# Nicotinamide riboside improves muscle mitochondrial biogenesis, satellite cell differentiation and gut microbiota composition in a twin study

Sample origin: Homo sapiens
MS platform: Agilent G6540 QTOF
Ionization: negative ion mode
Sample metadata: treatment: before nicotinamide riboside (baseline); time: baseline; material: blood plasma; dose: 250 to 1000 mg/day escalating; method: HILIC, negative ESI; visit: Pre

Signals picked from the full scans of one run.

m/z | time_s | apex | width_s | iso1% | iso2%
378.996 | 63 | 1.3e3 | 17 | - | -
671.005 | 63 | 1.3e3 | 7 | - | -
667.000 | 63 | 1.3e3 | 22 | - | -
454.998 | 63 | 1.3e3 | 27 | - | -
518.997 | 63 | 1.3e3 | 26 | - | -
557.000 | 63 | 1.2e3 | 31 | - | -
250.995 | 63 | 1.2e3 | 21 | - | -
577.004 | 63 | 1.2e3 | 12 | - | -
679.002 | 63 | 1.2e3 | 35 | - | -
362.997 | 63 | 1.2e3 | 6 | - | -
703.005 | 63 | 1.2e3 | 13 | - | -
330.995 | 63 | 1.2e3 | 12 | - | -
709.009 | 63 | 1.2e3 | 9 | - | -
793.004 | 63 | 1.1e3 | 16 | - | -
737.003 | 63 | 1.1e3 | 26 | - | -
665.003 | 63 | 1.1e3 | 18 | - | -
223.001 | 63 | 1.1e3 | 10 | - | -
707.004 | 63 | 1.1e3 | 8 | - | -
713.005 | 63 | 1.1e3 | 36 | - | -
747.000 | 63 | 1.1e3 | 15 | - | -
256.998 | 63 | 1.1e3 | 4 | - | -
514.996 | 63 | 1.1e3 | 6 | - | -
282.993 | 63 | 1.1e3 | 5 | - | -
683.001 | 63 | 1.1e3 | 24 | - | -
212.992 | 63 | 1.0e3 | 5 | - | -
674.997 | 63 | 1.0e3 | 4 | - | -
725.006 | 63 | 9.4e2 | 31 | - | -
190.994 | 63 | 9.4e2 | 7 | - | -
739.003 | 63 | 9.0e2 | 39 | - | -
270.999 | 63 | 8.8e2 | 9 | - | -
761.016 | 63 | 8.8e2 | 6 | - | -
581.004 | 63 | 1.3e3 | 15 | - | -
675.003 | 63 | 1.2e3 | 17 | - | -
731.004 | 63 | 1.1e3 | 43 | - | -
863.005 | 63 | 1.0e3 | 25 | - | -
813.005 | 63 | 9.6e2 | 22 | - | -
1033.992 | 63 | 8.4e2 | 39 | - | -
933.009 | 63 | 8.2e2 | 26 | - | -
741.002 | 64 | 1.1e3 | 19 | - | -
849.013 | 64 | 9.7e2 | 6 | - | -
278.991 | 64 | 9.2e2 | 20 | - | -
873.006 | 64 | 8.8e2 | 18 | - | -
795.004 | 64 | 8.5e2 | 23 | - | -
765.008 | 64 | 8.5e2 | 12 | - | -
562.298 | 65 | 9.3e2 | 2 | - | -
280.990 | 65 | 1.1e3 | 6 | - | -
600.995 | 65 | 9.8e2 | 11 | - | -
508.988 | 66 | 1.1e3 | 12 | - | -
262.990 | 67 | 1.2e3 | 5 | - | -
849.005 | 67 | 8.4e2 | 28 | - | -
540.992 | 67 | 1.3e3 | 9 | - | -
436.994 | 67 | 1.2e3 | 4 | - | -
362.990 | 67 | 9.7e2 | 9 | - | -
749.001 | 67 | 9.6e2 | 12 | - | -
310.995 | 68 | 1.1e3 | 5 | - | -
366.996 | 68 | 1.0e3 | 9 | - | -
486.994 | 68 | 1.1e3 | 10 | - | -
524.999 | 68 | 9.6e2 | 14 | - | -
460.999 | 69 | 9.4e2 | 7 | - | -
680.999 | 70 | 1.1e3 | 6 | - | -
282.998 | 70 | 9.5e2 | 9 | - | -
482.993 | 70 | 1.3e3 | 6 | - | -
446.991 | 70 | 1.0e3 | 4 | - | -
806.998 | 70 | 1.0e3 | 16 | - | -
360.991 | 70 | 9.8e2 | 4 | - | -
805.009 | 70 | 9.1e2 | 7 | - | -
390.994 | 71 | 1.3e3 | 7 | - | -
661.002 | 71 | 1.1e3 | 56 | - | -
729.013 | 71 | 8.8e2 | 5 | - | -
639.001 | 71 | 8.4e2 | 4 | - | -
594.999 | 71 | 8.4e2 | 12 | - | -
430.995 | 71 | 1.3e3 | 13 | - | -
472.995 | 71 | 1.1e3 | 7 | - | -
569.001 | 71 | 1.1e3 | 17 | - | -
554.300 | 71 | 1.0e3 | 3 | - | -
689.000 | 71 | 9.3e2 | 6 | - | -
707.000 | 71 | 8.6e2 | 17 | - | -
224.995 | 71 | 8.5e2 | 17 | - | -
721.003 | 72 | 1.1e3 | 37 | - | -
544.995 | 72 | 1.0e3 | 9 | - | -
747.004 | 72 | 8.5e2 | 7 | - | -
835.006 | 72 | 8.5e2 | 23 | - | -
576.996 | 72 | 8.4e2 | 6 | - | -
632.316 | 73 | 1.1e3 | 4 | - | -
745.005 | 73 | 9.1e2 | 13 | - | -
424.997 | 73 | 8.8e2 | 9 | - | -
672.999 | 73 | 8.4e2 | 11 | - | -
400.991 | 73 | 1.2e3 | 7 | - | -
320.994 | 73 | 8.3e2 | 7 | - | -
501.000 | 74 | 1.1e3 | 9 | - | -
801.011 | 74 | 8.5e2 | 7 | - | -
590.996 | 74 | 1.1e3 | 40 | - | -
304.991 | 74 | 1.0e3 | 6 | - | -
510.994 | 74 | 9.5e2 | 13 | - | -
479.001 | 74 | 9.4e2 | 6 | - | -
413.000 | 74 | 9.4e2 | 9 | - | -
656.317 | 74 | 8.3e2 | 3 | - | -
402.998 | 75 | 1.2e3 | 10 | - | -
515.001 | 75 | 1.1e3 | 3 | - | -
598.996 | 76 | 1.1e3 | 4 | - | -
1111.693 | 76 | 8.9e2 | 2 | - | -
635.006 | 76 | 8.4e2 | 6 | - | -
687.000 | 76 | 1.0e3 | 20 | - | -
446.998 | 76 | 9.6e2 | 15 | - | -
675.013 | 76 | 9.1e2 | 5 | - | -
508.340 | 76 | 8.6e2 | 4 | - | -
703.000 | 76 | 8.5e2 | 15 | - | -
376.992 | 77 | 1.3e3 | 11 | - | -
558.327 | 77 | 1.2e3 | 4 | - | -
350.992 | 77 | 1.1e3 | 9 | - | -
542.993 | 77 | 1.0e3 | 6 | - | -
456.999 | 77 | 9.6e2 | 5 | - | -
556.992 | 77 | 9.2e2 | 16 | - | -
613.004 | 77 | 9.1e2 | 12 | - | -
668.997 | 77 | 8.8e2 | 13 | - | -
633.003 | 77 | 8.7e2 | 11 | - | -
547.003 | 77 | 8.7e2 | 12 | - | -
506.325 | 78 | 1.2e3 | 3 | - | -
388.996 | 78 | 1.0e3 | 11 | - | -
436.995 | 78 | 1.0e3 | 6 | - | -
753.006 | 78 | 8.3e2 | 29 | - | -
453.002 | 78 | 1.3e3 | 6 | - | -
342.984 | 78 | 9.9e2 | 7 | - | -
911.010 | 78 | 8.8e2 | 15 | - | -
733.012 | 78 | 8.3e2 | 10 | - | -
262.994 | 79 | 1.2e3 | 31 | - | -
482.998 | 79 | 1.2e3 | 4 | - | -
512.270 | 79 | 8.9e2 | 2 | - | -
621.004 | 79 | 8.4e2 | 9 | - | -
523.001 | 79 | 1.2e3 | 9 | - | -
334.992 | 79 | 1.1e3 | 31 | - | -
455.000 | 79 | 1.1e3 | 15 | - | -
442.991 | 79 | 1.1e3 | 5 | - | -
546.998 | 79 | 1.0e3 | 10 | - | -
669.007 | 79 | 1.0e3 | 5 | - | -
765.004 | 79 | 9.3e2 | 23 | - | -
699.003 | 79 | 9.3e2 | 37 | - | -
320.998 | 80 | 1.3e3 | 14 | - | -
338.996 | 80 | 1.1e3 | 13 | - | -
599.004 | 80 | 1.0e3 | 13 | - | -
508.997 | 80 | 9.5e2 | 9 | - | -
697.009 | 80 | 8.5e2 | 13 | - | -
512.994 | 81 | 1.2e3 | 9 | - | -
438.996 | 81 | 1.2e3 | 20 | - | -
679.003 | 81 | 1.1e3 | 64 | - | -
420.995 | 81 | 1.0e3 | 6 | - | -
700.999 | 81 | 1.0e3 | 7 | - | -
634.999 | 81 | 9.8e2 | 12 | - | -
1557.000 | 81 | 9.2e2 | 2 | - | -
484.991 | 81 | 9.0e2 | 4 | - | -
673.001 | 81 | 8.9e2 | 17 | - | -
818.998 | 81 | 8.8e2 | 9 | - | -
891.005 | 81 | 8.4e2 | 17 | - | -
450.997 | 81 | 1.3e3 | 19 | - | -
528.997 | 81 | 1.2e3 | 13 | - | -
476.992 | 81 | 1.2e3 | 21 | - | -
514.999 | 81 | 1.2e3 | 17 | - | -
354.994 | 81 | 1.1e3 | 21 | - | -
665.004 | 81 | 9.8e2 | 16 | - | -
695.007 | 81 | 9.2e2 | 17 | - | -
675.001 | 81 | 8.4e2 | 5 | - | -
352.992 | 82 | 1.3e3 | 10 | - | -
268.985 | 82 | 1.2e3 | 10 | - | -
486.998 | 82 | 1.1e3 | 11 | - | -
417.001 | 82 | 1.1e3 | 5 | - | -
555.001 | 82 | 1.1e3 | 23 | - | -
1103.649 | 82 | 1.1e3 | 4 | 45 | -
659.002 | 82 | 1.1e3 | 50 | - | -
574.997 | 82 | 1.1e3 | 31 | - | -
312.994 | 82 | 9.0e2 | 2 | - | -
456.996 | 82 | 1.0e3 | 5 | - | -
584.998 | 82 | 9.9e2 | 17 | - | -
633.009 | 82 | 8.5e2 | 6 | - | -
652.997 | 83 | 1.1e3 | 18 | - | -
684.999 | 83 | 1.0e3 | 48 | - | -
424.999 | 83 | 9.4e2 | 9 | - | -
579.007 | 83 | 9.4e2 | 6 | - | -
823.007 | 83 | 8.7e2 | 17 | - | -
511.008 | 83 | 8.5e2 | 7 | - | -
454.998 | 84 | 1.2e3 | 11 | - | -
576.995 | 84 | 1.0e3 | 9 | - | -
703.005 | 84 | 9.2e2 | 8 | - | -
339.002 | 84 | 1.1e3 | 7 | - | -
529.006 | 84 | 1.0e3 | 5 | - | -
460.997 | 84 | 9.8e2 | 15 | - | -
526.318 | 84 | 9.3e2 | 4 | - | -
639.002 | 84 | 9.0e2 | 9 | - | -
406.995 | 85 | 1.1e3 | 18 | - | -
683.005 | 85 | 1.0e3 | 23 | - | -
584.992 | 85 | 9.8e2 | 2 | - | -
733.002 | 85 | 8.8e2 | 29 | - | -
414.996 | 85 | 1.2e3 | 48 | - | -
445.170 | 85 | 1.1e3 | 3 | - | -
336.992 | 85 | 1.1e3 | 17 | - | -
516.998 | 85 | 1.1e3 | 10 | - | -
256.988 | 85 | 1.0e3 | 37 | - | -
421.000 | 85 | 1.0e3 | 4 | - | -
405.000 | 85 | 9.8e2 | 9 | - | -
799.004 | 85 | 9.7e2 | 15 | - | -
342.994 | 85 | 9.5e2 | 6 | - | -
675.005 | 85 | 9.4e2 | 20 | - | -
304.991 | 85 | 9.3e2 | 7 | - | -
601.002 | 86 | 1.1e3 | 24 | - | -
580.998 | 86 | 1.1e3 | 44 | - | -
717.001 | 86 | 1.1e3 | 47 | - | -
402.993 | 86 | 1.0e3 | 15 | - | -
619.000 | 86 | 1.0e3 | 9 | - | -
330.996 | 86 | 9.9e2 | 17 | - | -
296.996 | 86 | 9.7e2 | 10 | - | -
496.999 | 86 | 9.2e2 | 6 | - | -
494.992 | 87 | 1.3e3 | 12 | - | -
526.994 | 87 | 1.3e3 | 18 | - | -
518.993 | 87 | 1.2e3 | 14 | - | -
612.996 | 87 | 1.2e3 | 4 | - | -
428.999 | 87 | 1.1e3 | 18 | - | -
530.998 | 87 | 1.1e3 | 65 | - | -
729.004 | 87 | 1.1e3 | 90 | - | -
550.998 | 87 | 1.0e3 | 26 | - | -
442.997 | 87 | 1.0e3 | 24 | - | -
392.993 | 87 | 9.8e2 | 4 | - | -
701.003 | 87 | 9.2e2 | 21 | - | -
754.995 | 87 | 9.0e2 | 13 | - | -
711.002 | 87 | 8.8e2 | 13 | - | -
286.992 | 87 | 8.8e2 | 13 | - | -
545.000 | 87 | 1.3e3 | 35 | - | -
587.000 | 87 | 1.2e3 | 34 | - | -
500.995 | 87 | 1.2e3 | 12 | - | -
561.001 | 87 | 1.0e3 | 10 | - | -
687.004 | 87 | 1.0e3 | 10 | - | -
651.008 | 87 | 9.4e2 | 18 | - | -
691.001 | 87 | 9.4e2 | 14 | - | -
831.005 | 87 | 9.2e2 | 20 | - | -
280.989 | 87 | 9.1e2 | 18 | - | -
761.003 | 87 | 8.8e2 | 22 | - | -
794.992 | 87 | 8.7e2 | 10 | - | -
781.007 | 87 | 8.6e2 | 23 | - | -
426.995 | 88 | 1.2e3 | 7 | - | -
537.000 | 88 | 1.1e3 | 34 | - | -
528.995 | 88 | 1.0e3 | 6 | - | -
552.996 | 88 | 8.8e2 | 9 | - | -
493.005 | 88 | 8.3e2 | 6 | - | -
747.004 | 89 | 1.1e3 | 26 | - | -
568.995 | 89 | 1.0e3 | 20 | - | -
470.993 | 89 | 1.0e3 | 6 | - | -
474.992 | 89 | 1.0e3 | 20 | - | -
577.002 | 89 | 9.2e2 | 13 | - | -
598.996 | 89 | 9.2e2 | 17 | - | -
332.992 | 89 | 8.9e2 | 6 | - | -
595.002 | 89 | 8.9e2 | 6 | - | -
625.000 | 89 | 8.8e2 | 9 | - | -
638.995 | 89 | 8.8e2 | 6 | - | -
805.006 | 89 | 8.7e2 | 20 | - | -
518.995 | 89 | 1.2e3 | 18 | - | -
508.996 | 89 | 1.2e3 | 4 | - | -
436.994 | 89 | 1.1e3 | 41 | - | -
302.990 | 89 | 1.1e3 | 13 | - | -
288.991 | 89 | 1.0e3 | 3 | - | -
456.997 | 89 | 1.0e3 | 11 | - | -
737.003 | 89 | 9.8e2 | 38 | - | -
362.997 | 89 | 9.4e2 | 20 | - | -
446.996 | 89 | 9.1e2 | 11 | - | -
524.998 | 89 | 8.8e2 | 10 | - | -
645.006 | 89 | 8.7e2 | 4 | 48 | -
522.996 | 90 | 1.2e3 | 14 | - | -
498.291 | 90 | 1.1e3 | 3 | - | -
370.994 | 90 | 1.1e3 | 15 | - | -
462.997 | 90 | 1.1e3 | 43 | - | -
284.998 | 90 | 1.0e3 | 22 | - | -
745.004 | 90 | 9.6e2 | 11 | - | -
250.990 | 90 | 8.9e2 | 6 | - | -
861.000 | 90 | 8.7e2 | 19 | - | -
434.995 | 90 | 1.3e3 | 103 | - | -
478.995 | 90 | 1.2e3 | 23 | - | -
498.999 | 90 | 1.1e3 | 19 | - | -
693.002 | 90 | 1.1e3 | 21 | - | -
550.989 | 90 | 1.1e3 | 5 | - | -
378.996 | 90 | 1.1e3 | 64 | - | -
184.823 | 90 | 9.9e2 | 2 | - | -
180.828 | 90 | 9.6e2 | 2 | - | -
657.000 | 90 | 9.5e2 | 31 | - | -
422.996 | 90 | 9.5e2 | 13 | - | -
342.987 | 90 | 9.3e2 | 15 | - | -
643.005 | 90 | 9.0e2 | 13 | - | -
548.999 | 91 | 1.2e3 | 25 | - | -
366.996 | 91 | 1.1e3 | 12 | - | -
417.001 | 91 | 1.1e3 | 4 | - | -
375.605 | 91 | 1.1e3 | 3 | - | -
296.686 | 91 | 1.0e3 | 3 | - | -
420.995 | 91 | 1.0e3 | 25 | - | -
222.765 | 91 | 9.7e2 | 5 | - | -
883.004 | 91 | 9.7e2 | 11 | - | -
813.001 | 91 | 9.5e2 | 13 | - | -
801.002 | 91 | 9.3e2 | 34 | - | -
424.993 | 91 | 9.2e2 | 10 | - | -
847.004 | 91 | 8.4e2 | 21 | - | -
767.002 | 92 | 1.2e3 | 11 | - | -
607.000 | 92 | 1.1e3 | 4 | - | -
602.997 | 92 | 1.0e3 | 11 | - | -
547.003 | 92 | 9.2e2 | 7 | - | -
529.005 | 92 | 9.0e2 | 5 | - | -
615.004 | 92 | 9.0e2 | 4 | - | -
775.000 | 92 | 8.6e2 | 12 | - | -
708.997 | 92 | 8.4e2 | 9 | - | -
224.763 | 92 | 8.3e2 | 4 | - | -
510.996 | 92 | 1.2e3 | 20 | - | -
623.002 | 92 | 1.1e3 | 40 | - | -
448.999 | 92 | 1.1e3 | 7 | - | -
292.990 | 92 | 8.8e2 | 9 | - | -
787.001 | 92 | 8.6e2 | 18 | - | -
769.005 | 92 | 8.2e2 | 28 | - | -
402.995 | 93 | 1.3e3 | 13 | - | -
727.003 | 93 | 9.9e2 | 42 | - | -
492.994 | 93 | 9.8e2 | 7 | - | -
740.988 | 93 | 9.1e2 | 5 | - | -
593.001 | 93 | 8.9e2 | 15 | - | -
470.998 | 93 | 8.7e2 | 4 | - | -
548.995 | 93 | 8.5e2 | 4 | - | -
416.996 | 93 | 1.1e3 | 48 | - | -
517.001 | 93 | 1.1e3 | 4 | - | -
250.994 | 93 | 1.0e3 | 7 | - | -
543.001 | 93 | 9.9e2 | 21 | - | -
620.995 | 94 | 1.1e3 | 15 | - | -
486.998 | 95 | 1.3e3 | 49 | - | -
352.990 | 95 | 9.1e2 | 8 | - | -
288.999 | 95 | 8.3e2 | 5 | - | -
340.998 | 95 | 9.3e2 | 5 | - | -
113.989 | 95 | 9.0e2 | 18 | - | -
292.986 | 95 | 8.3e2 | 21 | - | -
442.994 | 96 | 1.1e3 | 11 | - | -
486.994 | 96 | 9.3e2 | 8 | - | -
554.995 | 96 | 8.7e2 | 8 | - | -
552.989 | 96 | 8.7e2 | 7 | - | -
562.998 | 96 | 1.1e3 | 10 | - | -
338.998 | 96 | 1.0e3 | 7 | - | -
570.996 | 96 | 9.8e2 | 26 | - | -
819.005 | 96 | 8.7e2 | 42 | - | -
514.992 | 96 | 8.3e2 | 7 | - | -
318.984 | 97 | 1.2e3 | 4 | - | -
621.004 | 97 | 1.1e3 | 8 | - | -
578.999 | 97 | 1.1e3 | 44 | - | -
604.999 | 97 | 9.9e2 | 21 | - | -
290.991 | 97 | 9.5e2 | 9 | - | -
566.994 | 97 | 9.1e2 | 5 | - | -
471.000 | 98 | 1.2e3 | 9 | - | -
763.001 | 98 | 9.7e2 | 6 | - | -
600.991 | 98 | 9.1e2 | 6 | - | -
758.997 | 98 | 8.3e2 | 6 | - | -
390.997 | 98 | 1.2e3 | 6 | - | -
398.994 | 98 | 1.1e3 | 11 | - | -
650.996 | 98 | 9.9e2 | 6 | - | -
599.005 | 98 | 9.8e2 | 7 | - | -
728.997 | 98 | 8.3e2 | 6 | - | -
324.992 | 99 | 1.3e3 | 10 | - | -
635.005 | 99 | 1.0e3 | 14 | 37 | -
238.994 | 99 | 9.9e2 | 12 | - | -
560.996 | 100 | 1.1e3 | 16 | - | -
695.000 | 100 | 9.6e2 | 60 | - | -
506.990 | 100 | 9.1e2 | 10 | - | -
488.992 | 100 | 8.7e2 | 7 | - | -
470.992 | 100 | 1.3e3 | 10 | - | -
602.999 | 100 | 1.2e3 | 29 | - | -
446.997 | 100 | 1.0e3 | 23 | - | -
494.992 | 100 | 9.8e2 | 6 | - | -
334.991 | 100 | 9.6e2 | 12 | - | -
296.995 | 100 | 8.8e2 | 13 | - | -
615.001 | 100 | 8.7e2 | 16 | - | -
493.002 | 100 | 8.2e2 | 12 | - | -
546.998 | 101 | 1.2e3 | 25 | - | -
540.991 | 101 | 1.2e3 | 7 | - | -
515.001 | 101 | 1.1e3 | 18 | - | -
555.004 | 101 | 1.0e3 | 7 | - | -
761.005 | 101 | 8.9e2 | 11 | - | -
722.997 | 101 | 8.4e2 | 10 | - | -
460.993 | 101 | 8.3e2 | 12 | - | -
811.010 | 101 | 8.2e2 | 8 | - | -
396.992 | 101 | 1.2e3 | 24 | - | -
683.002 | 101 | 9.9e2 | 30 | - | -
354.996 | 101 | 9.2e2 | 23 | - | -
574.990 | 101 | 8.9e2 | 4 | - | -
464.999 | 102 | 1.1e3 | 23 | - | -
400.995 | 102 | 1.1e3 | 12 | - | -
336.995 | 102 | 9.7e2 | 3 | - | -
354.988 | 102 | 9.3e2 | 15 | - | -
424.992 | 102 | 9.3e2 | 5 | - | -
640.998 | 102 | 8.7e2 | 9 | - | -
444.994 | 102 | 8.6e2 | 6 | - | -
456.993 | 103 | 1.3e3 | 40 | - | -
386.991 | 103 | 1.2e3 | 31 | - | -
751.004 | 103 | 9.3e2 | 37 | - | -
352.997 | 103 | 8.6e2 | 6 | - | -
567.002 | 103 | 8.5e2 | 5 | - | -
634.995 | 103 | 8.4e2 | 12 | - | -
338.992 | 103 | 1.1e3 | 3 | - | -
422.998 | 103 | 1.1e3 | 30 | - | -
428.992 | 103 | 9.9e2 | 13 | - | -
795.001 | 103 | 9.7e2 | 28 | - | -
613.000 | 103 | 9.4e2 | 64 | - | -
853.007 | 103 | 8.9e2 | 35 | - | -
250.993 | 103 | 8.8e2 | 9 | - | -
563.004 | 103 | 8.6e2 | 10 | - | -
